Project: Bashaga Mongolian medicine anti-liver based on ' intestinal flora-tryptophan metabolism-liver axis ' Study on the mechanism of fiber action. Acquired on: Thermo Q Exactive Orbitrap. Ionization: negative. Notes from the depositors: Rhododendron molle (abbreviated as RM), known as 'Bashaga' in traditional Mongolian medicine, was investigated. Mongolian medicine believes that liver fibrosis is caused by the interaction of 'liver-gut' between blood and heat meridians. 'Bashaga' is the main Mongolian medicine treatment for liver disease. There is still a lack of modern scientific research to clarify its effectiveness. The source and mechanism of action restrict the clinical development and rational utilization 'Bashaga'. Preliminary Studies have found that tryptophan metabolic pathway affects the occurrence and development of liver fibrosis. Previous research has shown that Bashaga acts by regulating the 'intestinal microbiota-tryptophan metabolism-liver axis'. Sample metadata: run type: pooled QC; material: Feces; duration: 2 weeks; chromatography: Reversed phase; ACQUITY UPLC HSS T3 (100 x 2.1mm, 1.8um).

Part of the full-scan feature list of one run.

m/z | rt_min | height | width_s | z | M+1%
514.1110 | 9.87 | 1.7e5 | 11 | - | -
338.2702 | 9.87 | 7.8e4 | 15 | - | -
580.2872 | 9.87 | 3.6e4 | 13 | - | -
473.2911 | 9.91 | 2.1e5 | 11 | - | -
236.8167 | 9.91 | 8.8e4 | 26 | - | -
563.2964 | 9.91 | 8.6e4 | 54 | 1 | 33
163.9125 | 9.91 | 6.9e4 | 30 | - | -
497.3150 | 9.91 | 5.9e4 | 11 | - | -
461.3640 | 9.91 | 4.6e4 | 9 | - | -
536.4042 | 9.91 | 3.4e4 | 19 | - | -
195.1384 | 9.91 | 3.3e4 | 24 | - | -
286.8409 | 9.91 | 2.7e4 | 17 | - | -
640.3463 | 9.91 | 2.4e4 | 15 | - | -
221.8421 | 9.91 | 2.3e4 | 15 | - | -
356.1297 | 9.95 | 5.2e5 | 9 | 1 | 20
346.1008 | 9.95 | 4.0e5 | 11 | - | -
234.8195 | 9.95 | 2.5e5 | 15 | - | -
412.1044 | 9.95 | 2.3e5 | 13 | - | -
365.2368 | 9.95 | 1.8e5 | 19 | 1 | 17
348.0980 | 9.95 | 1.5e5 | 13 | - | -
339.1268 | 9.95 | 1.4e5 | 9 | - | -
479.2837 | 9.95 | 1.2e5 | 47 | - | -
325.1322 | 9.95 | 1.2e5 | 13 | - | -
209.9184 | 9.95 | 1.0e5 | 60 | - | -
415.3218 | 9.95 | 5.5e4 | 11 | - | -
174.8630 | 9.95 | 5.3e4 | 26 | - | -
253.7937 | 9.95 | 4.7e4 | 9 | - | -
554.3829 | 9.95 | 4.6e4 | 11 | - | -
481.2577 | 9.95 | 3.2e4 | 17 | - | -
163.0027 | 9.95 | 3.0e4 | 26 | - | -
565.3590 | 9.98 | 1.2e5 | 11 | - | -
541.2262 | 9.98 | 1.2e5 | 6 | - | -
473.3635 | 9.98 | 1.1e5 | 13 | 1 | 25
523.3049 | 9.98 | 8.1e4 | 37 | - | -
323.2594 | 9.98 | 6.4e4 | 9 | - | -
290.8539 | 9.98 | 4.2e4 | 24 | - | -
257.8192 | 9.98 | 3.3e4 | 15 | - | -
715.3906 | 10.02 | 1.2e5 | 9 | - | -
519.2787 | 10.02 | 5.4e4 | 15 | - | -
202.8566 | 10.02 | 4.8e4 | 13 | - | -
211.9140 | 10.02 | 4.0e4 | 34 | - | -
191.1070 | 10.02 | 3.8e4 | 32 | - | -
384.7662 | 10.02 | 3.2e4 | 17 | - | -
129.0544 | 10.02 | 3.1e4 | 17 | - | -
244.8485 | 10.02 | 3.0e4 | 32 | - | -
165.8936 | 10.02 | 2.7e4 | 15 | - | -
434.2733 | 10.05 | 5.2e5 | 6 | - | -
378.3012 | 10.05 | 2.5e5 | 9 | 1 | 25
101.9324 | 10.05 | 2.3e5 | 43 | - | -
106.0398 | 10.05 | 1.3e5 | 9 | - | -
431.3167 | 10.05 | 1.1e5 | 19 | 1 | 35
246.8637 | 10.05 | 4.1e4 | 11 | - | -
653.5108 | 10.05 | 3.6e4 | 26 | - | -
411.8809 | 10.05 | 3.5e4 | 19 | - | -
215.9933 | 10.05 | 3.4e4 | 75 | - | -
208.8244 | 10.05 | 3.3e4 | 32 | - | -
420.8419 | 10.05 | 3.1e4 | 13 | - | -
299.9189 | 10.05 | 3.1e4 | 36 | - | -
367.9061 | 10.05 | 2.9e4 | 37 | - | -
235.9258 | 10.09 | 1.0e5 | 47 | - | -
593.2184 | 10.09 | 5.1e4 | 32 | - | -
119.9063 | 10.09 | 4.1e4 | 17 | - | -
358.8413 | 10.09 | 3.3e4 | 19 | - | -
225.1492 | 10.09 | 3.0e4 | 36 | - | -
234.1578 | 10.09 | 2.9e4 | 17 | - | -
426.8280 | 10.09 | 2.8e4 | 24 | - | -
297.9225 | 10.09 | 2.7e4 | 15 | - | -
738.5072 | 10.09 | 2.7e4 | 34 | - | -
512.1355 | 10.13 | 3.4e5 | 6 | - | -
481.2979 | 10.13 | 3.0e5 | 28 | 1 | 30
456.1609 | 10.13 | 2.1e5 | 6 | - | -
499.3098 | 10.13 | 1.8e5 | 24 | 1 | 34
446.1320 | 10.13 | 1.7e5 | 6 | - | -
199.8503 | 10.13 | 1.6e5 | 49 | - | -
705.5302 | 10.13 | 1.4e5 | 9 | 1 | 50
397.1687 | 10.13 | 9.0e4 | 6 | - | -
447.3480 | 10.13 | 8.3e4 | 13 | - | -
359.8628 | 10.13 | 5.6e4 | 15 | - | -
413.8812 | 10.13 | 4.7e4 | 28 | - | -
286.8837 | 10.13 | 4.5e4 | 32 | - | -
274.7891 | 10.13 | 2.9e4 | 15 | - | -
571.2887 | 10.16 | 2.9e5 | 28 | 1 | 31
184.9151 | 10.16 | 1.4e5 | 47 | - | -
214.8587 | 10.16 | 9.9e4 | 30 | - | -
316.7787 | 10.16 | 9.6e4 | 26 | - | -
218.8522 | 10.16 | 7.6e4 | 24 | - | -
223.8404 | 10.16 | 7.3e4 | 30 | - | -
235.8435 | 10.16 | 7.1e4 | 32 | - | -
507.2724 | 10.16 | 7.0e4 | 21 | - | -
257.8565 | 10.16 | 5.2e4 | 24 | - | -
480.2870 | 10.16 | 4.7e4 | 17 | - | -
275.9058 | 10.16 | 4.3e4 | 37 | - | -
345.8939 | 10.16 | 4.3e4 | 26 | - | -
171.9460 | 10.16 | 3.8e4 | 15 | - | -
145.0497 | 10.16 | 3.6e4 | 9 | - | -
637.4677 | 10.16 | 3.5e4 | 19 | - | -
433.3322 | 10.20 | 3.6e5 | 9 | - | -
222.8403 | 10.20 | 2.5e5 | 34 | - | -
201.8583 | 10.20 | 1.7e5 | 36 | - | -
284.8411 | 10.20 | 1.6e5 | 34 | 1 | 27
267.9280 | 10.20 | 1.3e5 | 39 | - | -
174.8863 | 10.20 | 9.6e4 | 15 | - | -
253.1444 | 10.20 | 8.2e4 | 49 | - | -
698.3874 | 10.20 | 7.3e4 | 13 | 1 | 59
338.7609 | 10.20 | 5.9e4 | 30 | - | -
189.8502 | 10.20 | 5.8e4 | 58 | - | -
116.0241 | 10.20 | 5.6e4 | 11 | - | -
306.8231 | 10.20 | 5.1e4 | 13 | - | -
342.8725 | 10.20 | 4.8e4 | 32 | - | -
215.0012 | 10.20 | 4.7e4 | 28 | - | -
377.2729 | 10.20 | 4.3e4 | 13 | - | -
378.7535 | 10.20 | 4.0e4 | 15 | - | -
639.2764 | 10.20 | 2.0e4 | 13 | - | -
256.8461 | 10.23 | 3.8e5 | 36 | - | -
491.2471 | 10.23 | 3.4e5 | 9 | - | -
427.2982 | 10.23 | 3.3e5 | 9 | - | -
372.1165 | 10.23 | 1.4e5 | 9 | - | -
461.3639 | 10.23 | 1.4e5 | 13 | - | -
438.1202 | 10.23 | 1.4e5 | 9 | - | -
677.5230 | 10.23 | 1.4e5 | 28 | 1 | 26
429.2950 | 10.23 | 1.2e5 | 9 | - | -
760.5573 | 10.23 | 1.0e5 | 13 | 1 | 48
198.9333 | 10.23 | 4.7e4 | 15 | - | -
199.9109 | 10.23 | 4.4e4 | 23 | - | -
426.8012 | 10.23 | 4.2e4 | 17 | - | -
219.8717 | 10.23 | 3.9e4 | 19 | - | -
441.3587 | 10.23 | 3.5e4 | 13 | - | -
117.0180 | 10.23 | 2.0e4 | 67 | - | -
285.2435 | 10.27 | 5.0e5 | 11 | 1 | 21
198.8637 | 10.27 | 1.0e5 | 30 | - | -
293.2123 | 10.27 | 9.9e4 | 9 | - | -
295.9224 | 10.27 | 8.9e4 | 30 | - | -
257.8463 | 10.27 | 8.4e4 | 39 | - | -
254.8518 | 10.27 | 4.7e4 | 23 | - | -
157.9696 | 10.27 | 3.9e4 | 17 | - | -
118.9256 | 10.30 | 4.3e5 | 32 | - | -
163.1108 | 10.30 | 3.4e5 | 6 | - | -
429.1947 | 10.30 | 3.2e5 | 9 | - | -
134.8638 | 10.30 | 2.9e5 | 11 | - | -
217.8534 | 10.30 | 2.2e5 | 32 | - | -
699.3199 | 10.30 | 2.1e5 | 11 | 1 | 58
136.8621 | 10.30 | 1.2e5 | 15 | - | -
238.8353 | 10.30 | 7.0e4 | 26 | - | -
575.4673 | 10.30 | 6.8e4 | 15 | - | -
212.9103 | 10.30 | 6.8e4 | 28 | - | -
123.9008 | 10.30 | 6.6e4 | 9 | - | -
128.9274 | 10.30 | 5.7e4 | 9 | - | -
277.9064 | 10.30 | 4.4e4 | 15 | - | -
317.7788 | 10.30 | 3.0e4 | 15 | - | -
371.8611 | 10.30 | 2.6e4 | 47 | - | -
304.9372 | 10.30 | 2.3e4 | 21 | - | -
376.8533 | 10.30 | 2.3e4 | 26 | - | -
367.9180 | 10.30 | 2.2e4 | 26 | - | -
432.1607 | 10.34 | 2.1e5 | 13 | - | -
495.2800 | 10.34 | 1.6e5 | 23 | - | -
352.2857 | 10.34 | 1.1e5 | 15 | - | -
202.9057 | 10.34 | 8.2e4 | 21 | - | -
323.9091 | 10.34 | 4.2e4 | 34 | - | -
129.0181 | 10.34 | 2.2e4 | 52 | - | -
236.9493 | 10.34 | 2.1e4 | 15 | - | -
401.1638 | 10.37 | 3.7e5 | 6 | - | -
389.3059 | 10.37 | 9.8e4 | 13 | - | -
461.3273 | 10.37 | 9.5e4 | 13 | - | -
611.4882 | 10.37 | 6.0e4 | 9 | - | -
585.4153 | 10.37 | 4.7e4 | 15 | - | -
112.9843 | 10.41 | 4.8e5 | 95 | - | -
339.1479 | 10.41 | 3.4e5 | 6 | - | -
216.0126 | 10.41 | 6.6e4 | 9 | - | -
152.8855 | 10.41 | 6.6e4 | 26 | - | -
321.0432 | 10.41 | 6.3e4 | 19 | - | -
508.3179 | 10.41 | 6.0e4 | 21 | - | -
443.3169 | 10.41 | 4.5e4 | 9 | - | -
310.2387 | 10.45 | 1.4e5 | 13 | - | -
346.9967 | 10.45 | 4.7e4 | 21 | - | -
249.9965 | 10.45 | 4.5e4 | 11 | - | -
496.2821 | 10.45 | 3.6e4 | 23 | - | -
517.2625 | 10.52 | 5.1e5 | 8 | 1 | 37
455.3163 | 10.52 | 4.3e5 | 13 | - | -
134.8881 | 10.52 | 1.4e5 | 36 | - | -
435.3476 | 10.52 | 1.1e5 | 13 | - | -
115.9521 | 10.52 | 9.9e4 | 6 | - | -
116.9328 | 10.52 | 9.7e4 | 36 | - | -
421.9419 | 10.52 | 9.3e4 | 11 | - | -
216.9440 | 10.52 | 8.9e4 | 17 | - | -
116.9605 | 10.52 | 8.2e4 | 8 | - | -
462.1408 | 10.52 | 7.9e4 | 8 | - | -
407.2567 | 10.52 | 7.3e4 | 15 | - | -
454.2028 | 10.55 | 5.0e5 | 8 | - | -
600.5206 | 10.55 | 4.9e5 | 11 | 1 | 29
497.2943 | 10.55 | 4.7e5 | 8 | 1 | 38
395.1531 | 10.55 | 4.6e5 | 8 | - | -
316.9477 | 10.55 | 4.6e5 | 8 | - | -
194.9050 | 10.55 | 3.6e5 | 8 | - | -
121.0282 | 10.55 | 3.5e5 | 11 | - | -
452.9230 | 10.55 | 3.5e5 | 13 | - | -
617.5104 | 10.55 | 3.4e5 | 11 | 1 | 37
566.3544 | 10.55 | 3.4e5 | 8 | - | -
781.3049 | 10.55 | 3.2e5 | 8 | - | -
160.0240 | 10.55 | 3.2e5 | 11 | - | -
382.1610 | 10.55 | 3.1e5 | 6 | - | -
